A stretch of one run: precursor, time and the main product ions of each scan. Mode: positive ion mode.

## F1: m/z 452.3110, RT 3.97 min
m/z | RA
---: | ---:
89.059 | 25
110.069 | 26
133.027 | 17
156.083 | 19
177.135 | 17
215.153 | 17
235.096 | 22
246.017 | 24
260.055 | 19
268.237 | 17
304.845 | 20
311.217 | 26
376.893 | 19
395.057 | 19
433.248 | 22
435.216 | 17
450.258 | 23
452.307 | 100

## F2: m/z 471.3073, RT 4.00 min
m/z | RA
---: | ---:
99.066 | 12
162.119 | 12
202.108 | 30
227.146 | 12
258.084 | 12
269.135 | 12
289.182 | 13
310.107 | 12
314.203 | 15
331.183 | 12
349.146 | 12
356.098 | 12
371.225 | 31
372.220 | 23
419.506 | 13
463.084 | 18
469.269 | 21
471.306 | 100

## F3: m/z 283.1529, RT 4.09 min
m/z | RA
---: | ---:
109.065 | 30
121.099 | 19
149.112 | 18
167.148 | 16
177.130 | 24
200.894 | 16
207.080 | 27
223.240 | 22
235.066 | 34
237.176 | 23
247.124 | 14
250.933 | 20
263.174 | 18
265.197 | 29
266.102 | 19
269.982 | 18
272.909 | 17
283.149 | 100

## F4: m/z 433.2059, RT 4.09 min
m/z | RA
---: | ---:
123.117 | 59
155.073 | 100
173.072 | 63
175.090 | 57
179.068 | 59
209.080 | 73
209.158 | 63
223.100 | 92
241.131 | 71
242.038 | 63
257.110 | 59
266.128 | 73
289.179 | 57
311.228 | 88
319.155 | 55
351.204 | 57
368.138 | 57
410.375 | 55

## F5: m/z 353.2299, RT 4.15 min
m/z | RA
---: | ---:
99.040 | 12
156.078 | 11
195.103 | 16
207.140 | 12
215.156 | 11
237.155 | 13
238.116 | 15
239.122 | 11
250.098 | 13
259.141 | 13
271.145 | 14
290.895 | 11
306.154 | 18
306.210 | 12
327.126 | 12
328.157 | 17
334.960 | 14
353.229 | 100

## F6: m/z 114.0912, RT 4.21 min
m/z | RA
---: | ---:
104.236 | 5
114.092 | 100

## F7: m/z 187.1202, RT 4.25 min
m/z | RA
---: | ---:
97.102 | 6
154.144 | 5
155.119 | 7
164.982 | 4
183.012 | 4
187.120 | 100

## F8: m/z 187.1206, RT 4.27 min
m/z | RA
---: | ---:
168.078 | 14
170.124 | 26
187.121 | 100

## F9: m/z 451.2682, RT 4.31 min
m/z | RA
---: | ---:
159.073 | 50
171.097 | 50
179.110 | 56
226.181 | 55
233.155 | 58
245.142 | 100
277.057 | 55
277.156 | 55
336.178 | 50
391.220 | 58
403.246 | 58
413.253 | 52
415.267 | 50
441.035 | 68
449.205 | 61
449.245 | 66
449.266 | 55
449.317 | 58

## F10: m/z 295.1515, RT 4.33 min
m/z | RA
---: | ---:
109.065 | 15
123.115 | 20
133.105 | 10
141.074 | 16
155.107 | 14
179.097 | 13
229.071 | 11
231.865 | 8
232.866 | 13
234.068 | 11
257.889 | 8
267.143 | 23
267.241 | 10
270.231 | 13
273.288 | 12
274.095 | 16
276.931 | 14
295.155 | 100

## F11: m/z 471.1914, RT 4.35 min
m/z | RA
---: | ---:
159.085 | 17
170.153 | 20
171.118 | 14
189.047 | 19
227.053 | 15
245.065 | 23
246.081 | 16
251.116 | 15
269.086 | 17
287.083 | 15
301.101 | 24
308.140 | 17
319.100 | 21
324.032 | 16
332.849 | 15
391.696 | 17
469.240 | 18
471.190 | 100

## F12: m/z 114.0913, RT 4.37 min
m/z | RA
---: | ---:
114.092 | 100
114.132 | 21

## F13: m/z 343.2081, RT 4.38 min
m/z | RA
---: | ---:
109.100 | 14
131.089 | 11
137.102 | 20
163.107 | 12
174.113 | 12
193.179 | 12
205.125 | 13
211.135 | 11
216.124 | 11
238.221 | 11
256.034 | 14
291.184 | 12
301.102 | 12
307.218 | 12
310.202 | 11
323.882 | 11
325.119 | 11
343.210 | 100

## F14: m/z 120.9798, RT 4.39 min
m/z | RA
---: | ---:
84.959 | 100
102.970 | 66
104.006 | 31
120.981 | 65

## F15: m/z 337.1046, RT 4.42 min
m/z | RA
---: | ---:
110.071 | 19
156.077 | 16
161.089 | 23
166.094 | 15
176.066 | 17
177.058 | 18
193.021 | 17
206.090 | 25
249.113 | 16
267.127 | 15
283.069 | 20
292.235 | 17
306.691 | 17
327.166 | 24
329.880 | 16
335.173 | 19
335.208 | 18
337.107 | 100

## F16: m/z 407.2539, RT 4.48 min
m/z | RA
---: | ---:
93.049 | 9
93.072 | 8
111.043 | 28
139.051 | 8
140.054 | 8
181.061 | 9
201.138 | 8
234.187 | 9
251.198 | 14
307.148 | 8
313.131 | 9
327.241 | 8
337.058 | 9
369.222 | 9
389.338 | 9
391.176 | 9
405.259 | 8
407.253 | 100

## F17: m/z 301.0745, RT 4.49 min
m/z | RA
---: | ---:
131.002 | 21
183.143 | 23
193.060 | 22
198.176 | 29
220.969 | 20
229.013 | 24
238.217 | 19
241.880 | 29
255.047 | 27
263.173 | 18
277.099 | 27
281.218 | 28
282.111 | 27
291.106 | 19
293.127 | 29
299.076 | 26
299.173 | 20
301.071 | 100

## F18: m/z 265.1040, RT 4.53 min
m/z | RA
---: | ---:
83.049 | 85
96.090 | 85
99.045 | 64
123.119 | 70
133.065 | 91
151.037 | 21
173.064 | 79
203.173 | 85
206.119 | 100
225.107 | 45
236.231 | 79
241.169 | 85
247.146 | 52
249.242 | 94

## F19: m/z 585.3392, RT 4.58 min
m/z | RA
---: | ---:
95.085 | 15
165.084 | 12
170.111 | 13
216.123 | 42
237.045 | 11
273.277 | 16
341.077 | 12
364.991 | 13
371.216 | 38
372.224 | 13
385.219 | 12
397.238 | 11
509.130 | 13
516.761 | 12
555.296 | 14
573.253 | 12
582.329 | 20
585.337 | 100

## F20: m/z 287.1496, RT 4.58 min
m/z | RA
---: | ---:
113.060 | 100
114.066 | 8
115.064 | 12
152.066 | 16
189.112 | 10
200.945 | 11
203.039 | 5
215.065 | 7
220.044 | 12
229.182 | 7
238.051 | 7
242.103 | 9
255.104 | 8
265.917 | 10
267.911 | 9
268.240 | 5
268.906 | 9
283.045 | 9

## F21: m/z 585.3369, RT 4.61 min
m/z | RA
---: | ---:
109.089 | 16
123.115 | 17
148.111 | 15
176.094 | 33
189.112 | 16
216.124 | 87
265.135 | 15
271.004 | 17
298.205 | 16
331.187 | 17
345.216 | 15
360.168 | 17
417.085 | 16
425.683 | 17
442.269 | 17
458.212 | 16
517.268 | 16
585.341 | 100

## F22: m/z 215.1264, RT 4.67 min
m/z | RA
---: | ---:
97.100 | 24
105.014 | 17
105.058 | 100
105.116 | 27
106.057 | 51
192.969 | 26
197.149 | 17
215.129 | 27

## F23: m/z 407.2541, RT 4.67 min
m/z | RA
---: | ---:
93.044 | 15
95.088 | 6
105.052 | 6
109.087 | 7
139.028 | 7
139.049 | 28
155.143 | 20
177.048 | 7
212.070 | 8
215.102 | 7
252.196 | 7
269.057 | 9
311.153 | 8
354.270 | 8
368.244 | 10
386.194 | 7
405.223 | 10
407.252 | 100

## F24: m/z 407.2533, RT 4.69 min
m/z | RA
---: | ---:
85.035 | 15
95.064 | 16
107.009 | 26
137.130 | 19
195.057 | 20
206.201 | 14
210.060 | 16
215.090 | 15
240.102 | 16
250.198 | 17
261.113 | 17
270.879 | 18
311.115 | 15
313.840 | 16
347.266 | 17
358.111 | 19
405.263 | 25
407.252 | 100

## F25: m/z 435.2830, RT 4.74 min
m/z | RA
---: | ---:
139.051 | 21
145.066 | 9
161.109 | 9
179.110 | 9
206.104 | 8
277.133 | 8
279.152 | 8
324.976 | 8
345.676 | 10
401.241 | 7
416.280 | 8
417.274 | 10
418.296 | 11
432.739 | 8
432.954 | 9
433.199 | 9
433.259 | 9
435.285 | 100

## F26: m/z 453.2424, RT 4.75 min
m/z | RA
---: | ---:
91.041 | 28
121.101 | 36
123.046 | 29
151.051 | 31
184.894 | 35
223.136 | 32
229.002 | 29
239.150 | 28
240.238 | 45
309.158 | 29
323.011 | 39
362.178 | 40
402.302 | 35
404.266 | 35
416.319 | 29
424.124 | 36
451.277 | 31
453.245 | 100

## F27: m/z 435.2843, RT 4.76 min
m/z | RA
---: | ---:
95.089 | 11
122.045 | 11
125.094 | 11
127.118 | 14
135.117 | 11
139.049 | 10
214.184 | 12
245.065 | 11
261.084 | 11
279.222 | 12
317.183 | 10
327.353 | 10
330.159 | 11
389.220 | 11
396.924 | 11
426.918 | 12
433.307 | 11
435.286 | 100

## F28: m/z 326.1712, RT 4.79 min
m/z | RA
---: | ---:
111.079 | 20
136.055 | 18
181.107 | 20
203.105 | 16
228.133 | 22
229.195 | 18
240.084 | 14
247.159 | 16
251.902 | 18
259.055 | 16
267.172 | 18
290.189 | 19
291.190 | 14
301.098 | 17
307.194 | 19
311.238 | 16
314.097 | 20
326.173 | 100

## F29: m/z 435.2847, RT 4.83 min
m/z | RA
---: | ---:
95.085 | 7
121.022 | 6
121.040 | 19
125.096 | 7
139.050 | 32
141.155 | 9
157.127 | 7
233.235 | 8
259.113 | 9
276.226 | 8
279.236 | 12
329.190 | 7
357.163 | 7
404.347 | 10
419.283 | 10
430.043 | 8
433.253 | 10
435.286 | 100

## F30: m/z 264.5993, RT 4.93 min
m/z | RA
---: | ---:
125.080 | 18
133.065 | 100
134.065 | 19
135.056 | 20
140.984 | 21
152.066 | 25
166.152 | 21
202.996 | 21
215.036 | 22
221.039 | 19
239.043 | 19
244.056 | 28
244.086 | 41
251.062 | 22
253.069 | 23
253.089 | 23
256.094 | 26
259.060 | 22

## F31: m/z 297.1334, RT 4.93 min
m/z | RA
---: | ---:
105.070 | 15
107.050 | 12
107.085 | 14
108.093 | 19
111.043 | 12
133.066 | 100
167.026 | 15
188.152 | 12
190.165 | 18
200.048 | 17
222.075 | 13
265.105 | 12
279.114 | 15
279.120 | 12
279.235 | 12
281.222 | 15
286.145 | 14
297.137 | 45

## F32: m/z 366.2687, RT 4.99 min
m/z | RA
---: | ---:
97.045 | 21
110.074 | 20
111.116 | 22
136.914 | 18
151.144 | 17
156.075 | 28
157.047 | 17
167.109 | 18
175.127 | 16
193.960 | 18
246.120 | 19
273.119 | 19
283.196 | 23
285.103 | 22
348.254 | 60
349.260 | 33
358.142 | 22
366.272 | 100

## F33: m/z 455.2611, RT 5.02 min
m/z | RA
---: | ---:
140.963 | 11
204.125 | 10
217.142 | 11
228.062 | 12
235.084 | 10
239.128 | 55
252.066 | 11
277.202 | 10
299.093 | 12
299.896 | 13
306.841 | 12
317.122 | 10
383.264 | 12
399.204 | 11
400.016 | 14
414.305 | 15
453.335 | 11
455.261 | 100

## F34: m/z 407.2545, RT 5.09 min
m/z | RA
---: | ---:
113.060 | 17
121.043 | 16
151.114 | 21
189.049 | 16
191.072 | 18
193.946 | 17
292.139 | 19
299.903 | 19
324.343 | 17
333.844 | 17
363.338 | 17
376.880 | 17
389.239 | 26
391.983 | 19
397.197 | 20
399.207 | 20
405.275 | 23
407.251 | 100

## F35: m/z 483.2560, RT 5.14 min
m/z | RA
---: | ---:
125.098 | 22
133.066 | 12
184.074 | 12
194.093 | 11
235.102 | 11
245.193 | 11
247.133 | 14
267.172 | 11
273.173 | 11
371.197 | 14
440.249 | 13
447.179 | 12
449.261 | 12
456.223 | 12
471.730 | 14
473.236 | 11
481.313 | 12
483.257 | 100

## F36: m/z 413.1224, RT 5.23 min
m/z | RA
---: | ---:
135.058 | 25
135.082 | 25
183.098 | 22
198.048 | 26
201.024 | 21
207.061 | 77
211.207 | 23
268.263 | 21
296.225 | 23
351.241 | 26
355.079 | 25
356.079 | 31
373.095 | 39
379.158 | 26
390.200 | 25
408.155 | 25
411.217 | 37
413.123 | 100

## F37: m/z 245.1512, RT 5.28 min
m/z | RA
---: | ---:
179.916 | 16
186.912 | 24
200.937 | 9
227.119 | 20
232.153 | 13
237.171 | 17
245.150 | 100

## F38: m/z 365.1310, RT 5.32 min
m/z | RA
---: | ---:
135.091 | 63
163.125 | 73
172.128 | 56
203.173 | 52
211.095 | 69
216.107 | 52
239.135 | 63
242.842 | 88
257.141 | 100
258.145 | 83
275.152 | 100
293.155 | 83
293.164 | 81
313.086 | 73
318.070 | 73
325.156 | 77
331.184 | 81
347.115 | 56

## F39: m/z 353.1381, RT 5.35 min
m/z | RA
---: | ---:
95.089 | 30
101.054 | 23
125.020 | 17
135.084 | 25
149.136 | 20
169.017 | 14
192.879 | 21
219.050 | 24
219.135 | 19
264.141 | 25
264.925 | 20
281.192 | 24
304.901 | 20
317.208 | 17
328.897 | 16
336.222 | 16
337.231 | 16
353.141 | 100

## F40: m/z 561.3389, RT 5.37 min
m/z | RA
---: | ---:
98.070 | 28
144.113 | 25
149.061 | 25
183.130 | 25
193.143 | 29
229.122 | 30
247.152 | 32
259.128 | 27
275.134 | 28
287.158 | 28
289.176 | 25
345.203 | 66
373.233 | 26
387.224 | 28
445.147 | 38
464.264 | 26
541.303 | 30
561.346 | 100

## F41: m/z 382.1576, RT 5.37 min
m/z | RA
---: | ---:
205.119 | 30
239.135 | 22
240.137 | 23
257.142 | 50
272.827 | 19
275.164 | 19
325.123 | 30
341.133 | 100
342.136 | 21
343.144 | 21
347.117 | 24
347.155 | 23
359.145 | 37
360.142 | 27
364.155 | 21
365.133 | 66
366.100 | 23
379.170 | 24

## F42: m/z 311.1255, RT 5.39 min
m/z | RA
---: | ---:
113.062 | 15
123.121 | 11
141.072 | 11
142.939 | 21
149.060 | 8
165.166 | 13
184.187 | 16
193.132 | 9
209.111 | 10
210.152 | 11
235.084 | 11
239.073 | 14
268.264 | 36
275.203 | 13
291.198 | 10
294.267 | 9
309.127 | 11
311.126 | 100

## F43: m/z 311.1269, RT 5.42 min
m/z | RA
---: | ---:
112.076 | 11
123.081 | 13
142.939 | 13
152.044 | 15
167.140 | 11
169.064 | 10
198.056 | 10
223.136 | 13
227.065 | 10
233.130 | 17
237.293 | 5
238.242 | 10
268.201 | 10
268.263 | 47
293.202 | 7
295.208 | 8
311.126 | 100

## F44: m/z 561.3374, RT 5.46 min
m/z | RA
---: | ---:
225.184 | 21
244.109 | 25
245.112 | 22
273.202 | 22
275.197 | 22
305.210 | 25
332.199 | 23
335.193 | 20
337.198 | 22
345.199 | 33
352.709 | 26
395.754 | 24
405.268 | 24
453.281 | 22
491.730 | 26
549.231 | 24
558.459 | 20
561.339 | 100

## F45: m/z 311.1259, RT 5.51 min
m/z | RA
---: | ---:
94.078 | 28
117.091 | 23
142.940 | 54
164.077 | 15
197.121 | 18
221.162 | 27
237.180 | 19
243.916 | 27
251.087 | 23
260.261 | 22
263.086 | 19
264.911 | 16
267.947 | 19
268.268 | 19
283.182 | 25
292.293 | 23
309.280 | 17
311.128 | 100

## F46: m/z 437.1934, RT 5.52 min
m/z | RA
---: | ---:
119.087 | 17
170.101 | 18
181.123 | 16
183.098 | 21
192.140 | 19
231.131 | 19
239.082 | 19
267.123 | 18
287.120 | 20
370.173 | 22
391.137 | 17
392.268 | 16
418.282 | 18
432.126 | 19
432.304 | 24
435.281 | 22
435.326 | 17
437.191 | 100

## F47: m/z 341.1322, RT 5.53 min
m/z | RA
---: | ---:
127.113 | 25
136.929 | 27
149.131 | 27
154.921 | 23
186.229 | 25
190.953 | 33
192.944 | 22
208.961 | 41
216.074 | 38
246.145 | 25
289.128 | 23
304.233 | 27
305.113 | 26
323.121 | 23
323.319 | 26
325.241 | 27
339.247 | 56
341.128 | 100

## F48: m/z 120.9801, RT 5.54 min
m/z | RA
---: | ---:
84.958 | 62
102.973 | 100
120.978 | 58

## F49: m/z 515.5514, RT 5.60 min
m/z | RA
---: | ---:
97.114 | 13
151.152 | 12
159.100 | 16
177.066 | 12
215.130 | 10
258.280 | 100
259.284 | 23
269.191 | 10
293.138 | 11
306.189 | 11
318.166 | 11
343.211 | 10
363.111 | 12
393.946 | 12
433.278 | 13
467.261 | 11
513.348 | 16
515.547 | 25

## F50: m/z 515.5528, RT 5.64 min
m/z | RA
---: | ---:
185.133 | 25
192.154 | 26
203.105 | 19
227.061 | 21
241.911 | 22
258.280 | 100
259.282 | 38
351.256 | 23
383.659 | 22
395.894 | 25
410.093 | 24
437.138 | 20
451.989 | 27
453.103 | 24
468.221 | 23
470.274 | 23
513.348 | 66
515.548 | 98

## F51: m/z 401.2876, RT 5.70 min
m/z | RA
---: | ---:
133.098 | 14
168.825 | 18
196.024 | 17
235.891 | 19
241.070 | 16
243.096 | 15
246.921 | 14
264.011 | 17
267.097 | 19
290.047 | 15
294.135 | 15
331.231 | 15
337.107 | 24
347.233 | 15
366.317 | 15
381.139 | 16
399.340 | 15
401.285 | 100

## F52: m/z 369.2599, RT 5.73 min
m/z | RA
---: | ---:
82.942 | 15
143.111 | 19
199.092 | 14
201.103 | 25
216.066 | 13
233.052 | 18
256.845 | 24
261.262 | 17
263.087 | 15
268.264 | 28
269.260 | 19
284.149 | 19
287.165 | 14
309.228 | 14
331.949 | 22
367.225 | 21
367.260 | 14
369.260 | 100

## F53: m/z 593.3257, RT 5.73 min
m/z | RA
---: | ---:
123.040 | 26
171.118 | 26
249.176 | 27
275.012 | 26
275.128 | 100
279.139 | 32
288.185 | 23
295.212 | 30
323.148 | 36
377.189 | 26
378.194 | 24
389.214 | 27
392.257 | 27
397.274 | 27
481.093 | 23
539.563 | 27
590.737 | 26
593.328 | 60

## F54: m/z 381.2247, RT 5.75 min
m/z | RA
---: | ---:
109.119 | 14
190.960 | 16
216.089 | 21
239.039 | 16
239.107 | 14
257.087 | 19
280.078 | 19
323.115 | 14
349.162 | 24
352.881 | 22
356.151 | 15
357.110 | 14
358.172 | 16
364.159 | 23
366.298 | 18
379.188 | 23
379.246 | 15
381.225 | 100

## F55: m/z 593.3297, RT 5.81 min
m/z | RA
---: | ---:
123.037 | 23
162.055 | 20
175.142 | 26
251.131 | 22
269.135 | 21
275.126 | 100
276.142 | 23
319.684 | 24
335.185 | 26
350.177 | 23
377.187 | 28
377.236 | 25
391.345 | 20
392.212 | 23
399.936 | 34
454.259 | 22
573.338 | 27
593.329 | 30

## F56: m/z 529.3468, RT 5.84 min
m/z | RA
---: | ---:
101.056 | 32
152.111 | 28
193.085 | 30
229.116 | 28
263.193 | 25
286.281 | 25
301.185 | 26
320.672 | 36
329.216 | 26
405.978 | 41
413.264 | 29
421.696 | 30
451.159 | 29
467.114 | 32
481.259 | 31
498.497 | 30
507.986 | 32
529.352 | 100

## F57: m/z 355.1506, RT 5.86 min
m/z | RA
---: | ---:
75.041 | 25
85.105 | 22
123.119 | 20
142.937 | 18
161.129 | 27
189.096 | 18
190.955 | 18
219.206 | 16
241.098 | 17
263.231 | 18
279.232 | 19
296.242 | 21
296.294 | 100
297.299 | 18
318.329 | 20
325.181 | 17
335.166 | 28
339.267 | 22

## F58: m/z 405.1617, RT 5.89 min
m/z | RA
---: | ---:
93.082 | 19
231.210 | 15
240.983 | 15
263.235 | 17
268.254 | 15
277.007 | 15
277.985 | 17
303.109 | 17
309.999 | 14
352.133 | 31
367.137 | 24
369.128 | 17
385.150 | 23
385.314 | 15
387.151 | 33
403.202 | 15
403.288 | 18
405.161 | 100

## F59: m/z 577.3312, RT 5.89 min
m/z | RA
---: | ---:
95.064 | 55
123.044 | 53
166.096 | 58
175.069 | 55
197.132 | 53
275.125 | 96
277.109 | 55
291.157 | 70
320.201 | 58
333.161 | 55
352.219 | 60
435.241 | 64
485.212 | 60
550.721 | 85
564.343 | 64
575.298 | 70
575.396 | 70
577.338 | 100

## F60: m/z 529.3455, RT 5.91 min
m/z | RA
---: | ---:
111.121 | 58
133.085 | 80
167.109 | 56
186.104 | 58
193.168 | 56
205.153 | 62
209.149 | 58
231.101 | 64
253.092 | 62
289.078 | 73
323.158 | 69
371.232 | 64
385.193 | 60
397.774 | 62
454.711 | 56
455.288 | 56
513.377 | 58
527.325 | 100

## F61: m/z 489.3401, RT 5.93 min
m/z | RA
---: | ---:
107.085 | 15
109.104 | 13
161.097 | 14
173.132 | 14
227.125 | 21
312.159 | 16
336.189 | 12
338.179 | 12
357.144 | 12
370.844 | 13
415.267 | 15
423.190 | 12
432.760 | 18
469.319 | 18
471.315 | 12
487.295 | 12
487.337 | 12
489.338 | 100

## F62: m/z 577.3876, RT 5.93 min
m/z | RA
---: | ---:
123.048 | 8
135.091 | 9
173.119 | 9
175.087 | 9
178.117 | 8
215.092 | 10
247.140 | 9
261.107 | 10
273.175 | 9
275.126 | 16
276.126 | 12
326.176 | 8
343.222 | 11
369.350 | 10
417.156 | 9
433.212 | 8
437.233 | 8
577.393 | 100

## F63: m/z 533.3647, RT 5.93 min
m/z | RA
---: | ---:
125.089 | 12
126.096 | 10
157.107 | 12
209.083 | 10
227.140 | 11
246.152 | 11
278.128 | 11
354.012 | 10
363.290 | 19
375.858 | 15
387.190 | 11
390.157 | 11
433.212 | 10
497.346 | 10
508.453 | 10
514.357 | 10
531.363 | 12
533.367 | 100

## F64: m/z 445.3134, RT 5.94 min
m/z | RA
---: | ---:
117.068 | 11
118.046 | 12
161.134 | 9
204.048 | 10
204.102 | 11
258.981 | 10
283.052 | 10
320.276 | 10
351.125 | 9
386.120 | 9
388.361 | 9
399.177 | 9
406.164 | 10
412.747 | 11
423.174 | 10
427.947 | 12
443.316 | 18
445.313 | 100

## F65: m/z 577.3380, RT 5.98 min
m/z | RA
---: | ---:
123.115 | 67
125.044 | 78
165.094 | 57
209.094 | 61
217.094 | 57
237.112 | 59
245.240 | 59
275.118 | 86
279.238 | 63
317.200 | 59
347.132 | 65
348.176 | 65
361.191 | 100
414.695 | 61
450.186 | 71
501.248 | 61
549.324 | 67
575.317 | 96

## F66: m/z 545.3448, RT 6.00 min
m/z | RA
---: | ---:
165.135 | 23
204.093 | 22
209.082 | 34
221.153 | 22
226.025 | 25
226.120 | 24
248.145 | 25
277.076 | 24
279.149 | 28
358.160 | 22
380.221 | 22
389.221 | 25
404.254 | 25
469.302 | 29
486.288 | 22
519.286 | 24
535.171 | 22
545.345 | 100

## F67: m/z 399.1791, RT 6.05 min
m/z | RA
---: | ---:
121.101 | 14
140.068 | 18
187.113 | 16
190.116 | 16
191.142 | 15
221.147 | 17
225.023 | 13
245.148 | 15
257.183 | 13
262.131 | 17
273.123 | 14
296.299 | 31
312.191 | 13
317.179 | 32
342.175 | 14
379.310 | 16
383.169 | 14
399.183 | 100

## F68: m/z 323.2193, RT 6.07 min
m/z | RA
---: | ---:
171.102 | 7
181.098 | 12
183.136 | 9
261.184 | 8
263.025 | 8
263.125 | 10
281.309 | 9
287.147 | 6
304.234 | 12
306.164 | 13
309.680 | 6
311.719 | 6
313.134 | 8
313.163 | 4
314.316 | 15
314.828 | 7
321.241 | 24
323.219 | 100

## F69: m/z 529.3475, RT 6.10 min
m/z | RA
---: | ---:
120.082 | 13
231.143 | 13
329.251 | 13
385.262 | 12
413.264 | 23
414.269 | 13
427.275 | 11
445.294 | 12
455.296 | 17
471.318 | 13
472.298 | 13
494.268 | 12
507.258 | 15
509.296 | 12
518.760 | 16
527.324 | 19
527.370 | 13
529.347 | 100

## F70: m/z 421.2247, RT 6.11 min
m/z | RA
---: | ---:
111.091 | 11
204.045 | 14
321.148 | 12
322.285 | 13
341.265 | 100
342.273 | 30
343.270 | 22
343.294 | 12
351.144 | 22
365.147 | 17
367.190 | 14
383.154 | 12
406.668 | 14
412.168 | 13
419.177 | 27
419.223 | 15
419.302 | 13
421.231 | 82

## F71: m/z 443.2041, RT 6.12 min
m/z | RA
---: | ---:
89.059 | 11
129.056 | 10
193.149 | 11
206.974 | 9
283.213 | 9
362.235 | 9
363.306 | 16
374.157 | 8
385.157 | 11
419.135 | 8
419.170 | 15
419.515 | 9
421.180 | 8
425.741 | 12
426.276 | 10
437.187 | 18
441.353 | 11
443.206 | 100

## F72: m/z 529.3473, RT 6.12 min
m/z | RA
---: | ---:
267.130 | 32
283.166 | 31
344.681 | 39
383.268 | 29
384.263 | 31
412.917 | 29
413.262 | 43
414.241 | 27
414.269 | 30
420.249 | 27
429.699 | 33
433.298 | 26
455.263 | 54
480.228 | 28
499.326 | 31
511.195 | 33
527.335 | 66
529.350 | 100

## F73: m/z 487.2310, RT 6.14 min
m/z | RA
---: | ---:
162.023 | 10
174.077 | 7
231.189 | 7
236.151 | 6
237.146 | 6
311.115 | 6
311.259 | 7
319.225 | 8
333.213 | 7
365.137 | 6
379.170 | 6
408.252 | 8
450.276 | 6
469.333 | 8
484.809 | 8
485.208 | 7
485.287 | 10
487.232 | 100

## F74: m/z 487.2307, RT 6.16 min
m/z | RA
---: | ---:
80.024 | 7
119.089 | 6
121.099 | 7
142.937 | 6
159.022 | 6
180.111 | 7
229.158 | 7
233.167 | 7
246.232 | 7
283.152 | 6
367.243 | 6
407.335 | 7
421.327 | 8
435.331 | 6
454.323 | 8
469.237 | 8
485.283 | 13
487.229 | 100

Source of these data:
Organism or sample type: Homo sapiens
MS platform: maXis
Time: Week 7
Material: skin swab, chest
Clinical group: healthy
Method: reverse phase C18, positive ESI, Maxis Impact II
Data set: Lululemon clothes study
Repository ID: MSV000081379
